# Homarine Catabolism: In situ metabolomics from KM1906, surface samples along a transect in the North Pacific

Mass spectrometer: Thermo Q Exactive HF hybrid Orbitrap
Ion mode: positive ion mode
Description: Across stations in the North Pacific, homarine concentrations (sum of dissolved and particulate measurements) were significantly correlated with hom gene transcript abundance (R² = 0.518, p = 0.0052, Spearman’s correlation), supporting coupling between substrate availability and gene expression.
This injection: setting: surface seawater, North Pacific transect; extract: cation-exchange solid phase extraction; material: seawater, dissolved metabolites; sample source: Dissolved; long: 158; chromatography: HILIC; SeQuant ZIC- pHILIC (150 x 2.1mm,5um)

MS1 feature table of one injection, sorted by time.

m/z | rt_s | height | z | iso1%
202.217 | 418 | 1.9e4 | - | -
89.060 | 418 | 1.9e4 | - | -
166.087 | 418 | 1.8e4 | - | -
160.097 | 418 | 1.7e4 | - | -
76.111 | 418 | 1.6e4 | - | -
475.299 | 418 | 1.5e4 | - | -
326.057 | 419 | 4.2e4 | - | -
401.125 | 419 | 3.1e4 | - | -
155.154 | 419 | 2.9e4 | - | -
304.248 | 419 | 2.2e4 | - | -
162.076 | 419 | 2.1e4 | - | -
523.921 | 419 | 1.9e4 | - | -
183.169 | 419 | 1.6e4 | - | -
428.276 | 419 | 1.6e4 | - | -
77.073 | 420 | 4.2e4 | - | -
117.103 | 420 | 3.6e4 | - | -
128.144 | 420 | 2.3e4 | - | -
162.106 | 420 | 1.9e4 | - | -
131.082 | 420 | 1.8e4 | - | -
241.004 | 420 | 1.7e4 | - | -
394.353 | 420 | 1.7e4 | - | -
103.051 | 421 | 2.0e4 | - | -
492.049 | 422 | 3.2e4 | - | -
411.057 | 422 | 2.3e4 | - | -
292.133 | 422 | 2.0e4 | - | -
144.066 | 422 | 1.9e4 | - | -
142.086 | 422 | 1.8e4 | - | -
285.974 | 422 | 8.6e4 | - | -
119.053 | 422 | 8.5e4 | - | -
99.025 | 422 | 3.0e4 | - | -
99.038 | 422 | 2.3e4 | - | -
227.552 | 422 | 2.1e4 | - | -
165.139 | 422 | 2.0e4 | - | -
312.230 | 422 | 2.0e4 | - | -
202.144 | 422 | 1.9e4 | - | -
180.057 | 422 | 1.9e4 | - | -
212.165 | 422 | 1.6e4 | - | -
457.069 | 423 | 5.6e4 | - | -
261.955 | 423 | 2.3e4 | - | -
388.212 | 423 | 2.2e4 | - | -
